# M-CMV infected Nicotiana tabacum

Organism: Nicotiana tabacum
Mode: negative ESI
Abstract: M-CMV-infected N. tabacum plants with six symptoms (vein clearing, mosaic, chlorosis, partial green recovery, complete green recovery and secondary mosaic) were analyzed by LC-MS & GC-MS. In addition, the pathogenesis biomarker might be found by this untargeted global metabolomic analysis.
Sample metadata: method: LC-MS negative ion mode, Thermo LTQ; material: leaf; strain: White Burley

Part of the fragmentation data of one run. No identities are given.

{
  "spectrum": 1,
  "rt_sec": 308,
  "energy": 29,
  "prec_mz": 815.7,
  "mz": [277.3, 537.4, 538.4, 555.5, 559.4, 560.4, 577.5],
  "relInt": [0.02, 0.70, 0.17, 0.03, 1.00, 0.23, 0.01]
}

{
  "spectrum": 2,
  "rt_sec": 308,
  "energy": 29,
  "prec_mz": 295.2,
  "mz": [171.0, 172.0, 185.3, 186.2, 196.0, 197.1, 225.1, 250.3, 276.2, 277.2],
  "relInt": [0.13, 0.14, 0.02, 0.03, 0.02, 0.02, 0.02, 0.02, 1.00, 0.11]
}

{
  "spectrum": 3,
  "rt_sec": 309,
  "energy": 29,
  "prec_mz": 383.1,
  "mz": [112.9, 118.7, 124.9, 130.9, 143.0, 148.9, 160.8, 178.8, 309.2, 365.4],
  "relInt": [0.07, 0.09, 0.01, 0.06, 0.14, 0.04, 0.20, 1.00, 0.03, 0.05]
}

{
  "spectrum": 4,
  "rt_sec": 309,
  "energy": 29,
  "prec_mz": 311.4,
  "mz": [123.0, 141.0, 154.9, 187.0, 264.2, 265.1, 266.2, 292.4, 293.3, 294.3],
  "relInt": [0.10, 0.12, 0.10, 0.77, 0.20, 0.51, 0.12, 0.19, 1.00, 0.19]
}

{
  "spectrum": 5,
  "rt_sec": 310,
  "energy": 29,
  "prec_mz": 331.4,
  "mz": [313.3, 314.3, 331.3],
  "relInt": [1.00, 0.23, 0.25]
}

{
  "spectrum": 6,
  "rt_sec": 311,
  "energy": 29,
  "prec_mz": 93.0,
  "mz": [60.1, 61.0, 62.0, 90.0, 92.7],
  "relInt": [0.01, 0.01, 0.01, 0.01, 1.00]
}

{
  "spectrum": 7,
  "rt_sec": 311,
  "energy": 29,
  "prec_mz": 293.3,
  "mz": [112.9, 141.0, 167.0, 177.0, 179.0, 235.2, 236.1, 249.2, 250.3, 275.2],
  "relInt": [0.45, 0.11, 0.09, 0.09, 0.15, 0.09, 0.15, 1.00, 0.17, 0.76]
}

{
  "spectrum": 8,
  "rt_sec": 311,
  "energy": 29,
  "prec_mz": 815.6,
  "mz": [537.4, 538.4, 555.4, 559.4, 560.4, 577.4],
  "relInt": [0.73, 0.14, 0.03, 1.00, 0.25, 0.02]
}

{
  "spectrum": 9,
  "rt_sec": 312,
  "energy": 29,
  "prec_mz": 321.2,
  "mz": [96.9, 141.0, 149.0, 165.0, 207.1, 245.1, 263.2, 277.2, 285.2, 303.2],
  "relInt": [0.03, 0.01, 0.02, 0.06, 0.03, 0.02, 0.07, 0.18, 0.03, 1.00]
}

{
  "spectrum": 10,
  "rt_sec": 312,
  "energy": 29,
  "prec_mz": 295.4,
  "mz": [113.0, 171.0, 172.1, 179.0, 180.1, 181.0, 195.1, 251.2, 277.2, 278.2],
  "relInt": [0.03, 0.41, 0.04, 0.20, 0.03, 0.04, 0.25, 0.09, 1.00, 0.17]
}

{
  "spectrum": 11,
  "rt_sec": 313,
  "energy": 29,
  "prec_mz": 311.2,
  "mz": [139.0, 155.0, 156.1, 247.2, 249.3, 265.2, 266.2, 267.2, 275.3, 293.2],
  "relInt": [0.02, 0.13, 0.01, 0.01, 0.01, 0.29, 0.05, 0.01, 0.01, 1.00]
}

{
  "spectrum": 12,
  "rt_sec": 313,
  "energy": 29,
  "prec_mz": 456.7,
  "mz": [242.1, 381.4, 393.5, 411.4, 412.4, 413.3, 420.2, 437.6, 438.5, 439.4],
  "relInt": [1.00, 0.25, 0.33, 0.56, 0.60, 0.43, 0.24, 0.66, 0.35, 0.27]
}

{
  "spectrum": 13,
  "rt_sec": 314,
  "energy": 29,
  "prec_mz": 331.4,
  "mz": [299.2, 313.3, 314.3, 331.3],
  "relInt": [0.01, 1.00, 0.23, 0.26]
}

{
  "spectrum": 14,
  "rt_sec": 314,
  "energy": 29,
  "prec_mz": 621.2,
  "mz": [449.2, 453.3, 477.1, 495.3, 519.1, 533.2, 537.2, 551.2, 561.1, 579.2],
  "relInt": [0.01, 0.02, 0.03, 0.01, 0.04, 0.02, 1.00, 0.13, 0.07, 0.13]
}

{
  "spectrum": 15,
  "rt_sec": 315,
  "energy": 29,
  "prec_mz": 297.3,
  "mz": [168.9, 170.0, 171.0, 183.1, 199.1, 251.3, 253.2, 279.1, 280.2, 295.2],
  "relInt": [0.36, 0.04, 0.02, 0.06, 0.06, 0.03, 0.02, 1.00, 0.19, 0.03]
}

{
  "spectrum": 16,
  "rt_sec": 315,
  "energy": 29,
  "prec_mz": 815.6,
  "mz": [277.2, 537.3, 538.4, 555.4, 559.2, 560.3, 577.3],
  "relInt": [0.01, 0.67, 0.16, 0.02, 1.00, 0.28, 0.02]
}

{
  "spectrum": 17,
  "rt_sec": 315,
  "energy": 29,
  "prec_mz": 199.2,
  "mz": [181.0, 199.0],
  "relInt": [0.02, 1.00]
}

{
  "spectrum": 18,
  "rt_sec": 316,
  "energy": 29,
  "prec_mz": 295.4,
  "mz": [140.9, 151.0, 155.1, 171.1, 179.0, 195.1, 251.1, 252.2, 277.0, 278.3],
  "relInt": [0.13, 0.15, 0.33, 0.16, 0.23, 0.25, 0.90, 0.20, 1.00, 0.17]
}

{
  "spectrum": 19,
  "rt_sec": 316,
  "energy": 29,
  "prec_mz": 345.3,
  "mz": [313.3, 314.2, 326.3, 327.3, 331.3, 332.3],
  "relInt": [1.00, 0.23, 0.02, 0.04, 0.30, 0.08]
}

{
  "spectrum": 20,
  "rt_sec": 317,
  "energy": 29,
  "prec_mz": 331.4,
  "mz": [313.4, 314.3, 331.4],
  "relInt": [1.00, 0.19, 0.25]
}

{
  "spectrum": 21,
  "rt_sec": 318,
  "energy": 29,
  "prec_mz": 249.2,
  "mz": [137.0, 151.0, 205.1, 206.1, 229.0, 231.1, 232.0, 235.1, 247.2, 249.1],
  "relInt": [0.05, 0.05, 1.00, 0.11, 0.01, 0.18, 0.03, 0.01, 0.11, 0.05]
}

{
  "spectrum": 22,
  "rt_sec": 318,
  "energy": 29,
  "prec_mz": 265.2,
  "mz": [96.7, 265.1],
  "relInt": [1.00, 0.04]
}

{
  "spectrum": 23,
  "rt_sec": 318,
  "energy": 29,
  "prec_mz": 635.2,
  "mz": [449.1, 467.2, 491.1, 509.2, 532.9, 551.1, 575.1, 593.3],
  "relInt": [0.02, 0.04, 0.03, 0.01, 0.03, 1.00, 0.03, 0.06]
}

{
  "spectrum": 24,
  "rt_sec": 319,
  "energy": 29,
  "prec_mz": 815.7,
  "mz": [255.1, 537.3, 538.4, 555.4, 559.3, 560.4, 577.3],
  "relInt": [0.01, 0.57, 0.12, 0.01, 1.00, 0.27, 0.02]
}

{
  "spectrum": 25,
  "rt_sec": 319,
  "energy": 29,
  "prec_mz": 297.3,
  "mz": [154.9, 183.0, 184.0, 184.9, 199.1, 253.3, 279.3, 280.4, 281.1, 297.3],
  "relInt": [0.03, 0.28, 0.32, 0.04, 0.28, 0.18, 0.33, 0.03, 0.03, 1.00]
}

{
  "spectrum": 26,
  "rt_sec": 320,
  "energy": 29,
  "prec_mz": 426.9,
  "mz": [213.1],
  "relInt": [1.00]
}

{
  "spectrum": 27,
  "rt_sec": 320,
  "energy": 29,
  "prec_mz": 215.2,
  "mz": [214.2, 215.1],
  "relInt": [1.00, 0.13]
}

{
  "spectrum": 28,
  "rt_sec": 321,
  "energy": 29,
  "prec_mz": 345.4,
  "mz": [313.4, 314.3, 327.3, 331.4, 332.3],
  "relInt": [1.00, 0.21, 0.03, 0.29, 0.07]
}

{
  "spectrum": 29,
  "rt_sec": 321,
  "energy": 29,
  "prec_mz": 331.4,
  "mz": [313.3, 314.3, 331.3],
  "relInt": [1.00, 0.22, 0.26]
}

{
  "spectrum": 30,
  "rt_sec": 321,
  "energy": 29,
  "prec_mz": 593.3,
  "mz": [223.0, 240.9, 277.2, 315.1, 333.1, 467.2, 491.1, 509.1, 533.1, 551.1],
  "relInt": [0.09, 0.18, 0.07, 0.30, 0.03, 0.03, 0.03, 0.44, 0.03, 1.00]
}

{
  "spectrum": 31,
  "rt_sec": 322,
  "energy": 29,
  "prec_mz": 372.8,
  "mz": [283.2, 311.1, 328.7, 329.4, 341.4, 353.2, 354.3, 355.3, 356.3, 359.2],
  "relInt": [0.06, 0.08, 0.05, 0.21, 1.00, 0.21, 0.19, 0.12, 0.07, 0.34]
}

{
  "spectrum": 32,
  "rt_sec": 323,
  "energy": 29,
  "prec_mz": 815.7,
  "mz": [537.4, 538.5, 555.5, 559.4, 560.4, 577.5],
  "relInt": [0.48, 0.11, 0.02, 1.00, 0.19, 0.02]
}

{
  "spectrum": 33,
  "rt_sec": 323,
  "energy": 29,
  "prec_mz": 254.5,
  "mz": [168.8, 179.0, 183.1, 191.0, 225.3, 233.4, 234.3, 235.1, 237.0, 254.4],
  "relInt": [0.01, 0.01, 0.01, 0.01, 0.01, 0.04, 0.18, 0.02, 0.01, 1.00]
}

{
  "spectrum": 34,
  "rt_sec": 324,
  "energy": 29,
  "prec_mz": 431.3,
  "mz": [150.8, 152.8, 153.9, 170.9],
  "relInt": [0.01, 1.00, 0.02, 0.07]
}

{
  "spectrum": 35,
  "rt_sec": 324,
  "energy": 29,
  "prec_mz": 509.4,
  "mz": [253.2, 254.3, 255.3],
  "relInt": [0.40, 1.00, 0.04]
}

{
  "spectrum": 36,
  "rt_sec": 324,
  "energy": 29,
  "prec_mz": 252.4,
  "mz": [152.1, 160.8, 179.0, 182.9, 225.3, 231.3, 232.5, 233.3, 235.0, 252.3],
  "relInt": [0.05, 0.07, 0.07, 0.04, 0.03, 0.09, 0.34, 1.00, 0.07, 0.86]
}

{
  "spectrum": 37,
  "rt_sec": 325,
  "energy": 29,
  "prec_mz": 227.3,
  "mz": [208.2, 209.1, 227.1],
  "relInt": [0.01, 0.02, 1.00]
}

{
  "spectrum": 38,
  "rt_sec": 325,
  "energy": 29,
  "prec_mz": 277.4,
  "mz": [179.1, 203.0, 219.2, 233.2, 234.2, 257.0, 259.1, 260.1, 261.2, 275.2],
  "relInt": [0.07, 0.01, 0.02, 1.00, 0.18, 0.04, 0.35, 0.05, 0.02, 0.35]
}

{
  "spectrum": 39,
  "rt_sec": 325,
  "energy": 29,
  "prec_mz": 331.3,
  "mz": [313.3, 314.3, 331.3],
  "relInt": [1.00, 0.22, 0.27]
}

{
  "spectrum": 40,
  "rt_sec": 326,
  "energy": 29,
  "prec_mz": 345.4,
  "mz": [313.3, 314.3, 327.4, 331.3, 332.3],
  "relInt": [1.00, 0.25, 0.02, 0.31, 0.08]
}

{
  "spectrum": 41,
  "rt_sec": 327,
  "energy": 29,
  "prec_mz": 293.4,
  "mz": [96.9, 170.8, 221.2, 236.0, 249.2, 275.2, 293.2],
  "relInt": [1.00, 0.01, 0.03, 0.11, 0.02, 0.06, 0.07]
}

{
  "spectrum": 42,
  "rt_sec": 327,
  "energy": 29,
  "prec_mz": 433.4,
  "mz": [151.0, 152.8, 153.9, 170.9, 415.5],
  "relInt": [0.01, 1.00, 0.03, 0.08, 0.01]
}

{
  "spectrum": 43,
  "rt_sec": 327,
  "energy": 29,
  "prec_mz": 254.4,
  "mz": [96.9, 190.9, 198.2, 209.2, 211.2, 226.9, 235.1, 236.1, 237.4, 254.3],
  "relInt": [0.03, 0.02, 0.03, 0.03, 0.02, 0.02, 1.00, 0.33, 0.05, 0.43]
}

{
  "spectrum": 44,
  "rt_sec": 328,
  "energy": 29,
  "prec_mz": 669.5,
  "mz": [243.1, 255.2, 256.3, 261.1, 413.2, 431.3, 432.3, 499.3, 500.4, 651.4],
  "relInt": [0.11, 0.20, 0.03, 0.14, 0.07, 0.81, 0.14, 1.00, 0.24, 0.04]
}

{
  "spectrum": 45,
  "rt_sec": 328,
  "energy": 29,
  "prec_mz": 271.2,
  "mz": [225.2, 226.2, 253.2],
  "relInt": [1.00, 0.13, 0.03]
}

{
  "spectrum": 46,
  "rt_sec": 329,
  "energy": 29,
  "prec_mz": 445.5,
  "mz": [190.9, 295.3, 313.3, 314.3, 331.4, 332.4, 415.5, 416.4, 427.4, 428.4],
  "relInt": [0.12, 0.05, 1.00, 0.23, 0.20, 0.05, 0.37, 0.12, 0.17, 0.05]
}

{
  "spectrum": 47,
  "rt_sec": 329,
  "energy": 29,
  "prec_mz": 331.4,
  "mz": [313.3, 314.2, 331.3],
  "relInt": [1.00, 0.24, 0.25]
}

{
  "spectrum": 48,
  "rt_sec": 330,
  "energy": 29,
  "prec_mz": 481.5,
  "mz": [152.8, 227.1, 245.0, 246.1, 253.2, 409.4, 410.5, 425.4],
  "relInt": [0.04, 0.01, 0.26, 0.01, 0.09, 1.00, 0.18, 0.03]
}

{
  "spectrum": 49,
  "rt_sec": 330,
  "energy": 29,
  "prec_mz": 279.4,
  "mz": [82.9, 233.2, 243.1, 259.2, 261.2, 262.1, 279.4],
  "relInt": [0.02, 0.01, 0.02, 0.06, 1.00, 0.17, 0.03]
}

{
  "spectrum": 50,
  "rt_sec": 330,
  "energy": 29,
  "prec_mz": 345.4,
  "mz": [313.3, 314.3, 327.4, 331.4, 332.4],
  "relInt": [1.00, 0.24, 0.02, 0.30, 0.07]
}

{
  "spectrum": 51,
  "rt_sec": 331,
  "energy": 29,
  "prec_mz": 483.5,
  "mz": [152.8, 227.0, 245.1, 255.2, 256.1],
  "relInt": [0.20, 0.13, 0.02, 1.00, 0.17]
}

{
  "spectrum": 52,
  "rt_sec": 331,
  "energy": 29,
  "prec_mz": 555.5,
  "mz": [164.9, 206.9, 225.0, 226.0, 255.2, 256.1, 299.0, 300.0, 317.0, 464.5],
  "relInt": [0.07, 0.08, 1.00, 0.05, 0.11, 0.02, 0.77, 0.07, 0.04, 0.02]
}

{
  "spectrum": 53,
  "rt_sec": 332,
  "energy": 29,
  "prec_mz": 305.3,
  "mz": [287.3],
  "relInt": [1.00]
}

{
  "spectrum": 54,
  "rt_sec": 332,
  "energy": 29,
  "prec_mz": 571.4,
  "mz": [222.9, 241.0, 242.0, 255.2, 256.2, 315.0, 316.2, 391.3, 392.4, 409.4],
  "relInt": [0.03, 0.55, 0.04, 1.00, 0.15, 0.66, 0.04, 0.92, 0.14, 0.03]
}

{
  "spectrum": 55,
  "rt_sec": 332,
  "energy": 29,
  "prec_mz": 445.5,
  "mz": [191.0, 295.3, 313.2, 314.3, 331.2, 332.3, 415.3, 416.5, 427.5, 428.5],
  "relInt": [0.13, 0.05, 1.00, 0.22, 0.18, 0.05, 0.40, 0.13, 0.18, 0.05]
}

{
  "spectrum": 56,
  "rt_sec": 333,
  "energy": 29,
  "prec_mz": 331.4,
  "mz": [313.3, 314.3, 331.3],
  "relInt": [1.00, 0.23, 0.27]
}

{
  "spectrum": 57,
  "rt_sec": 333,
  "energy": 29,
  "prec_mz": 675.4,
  "mz": [235.0, 277.2, 287.0, 305.2, 397.0, 415.3],
  "relInt": [0.06, 0.02, 0.04, 0.06, 1.00, 0.28]
}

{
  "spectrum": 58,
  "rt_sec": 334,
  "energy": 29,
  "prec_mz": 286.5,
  "mz": [148.9, 239.3, 240.2, 241.2, 243.2, 265.3, 266.4, 267.3, 269.4, 286.4],
  "relInt": [0.03, 1.00, 0.17, 0.02, 0.02, 0.02, 0.09, 0.06, 0.04, 0.14]
}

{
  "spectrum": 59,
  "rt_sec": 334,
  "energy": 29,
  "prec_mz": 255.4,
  "mz": [211.0, 237.3, 238.3, 255.2],
  "relInt": [0.01, 0.10, 0.03, 1.00]
}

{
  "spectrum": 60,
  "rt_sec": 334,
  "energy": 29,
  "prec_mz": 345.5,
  "mz": [313.2, 314.3, 327.3, 331.2, 332.3],
  "relInt": [1.00, 0.25, 0.01, 0.28, 0.07]
}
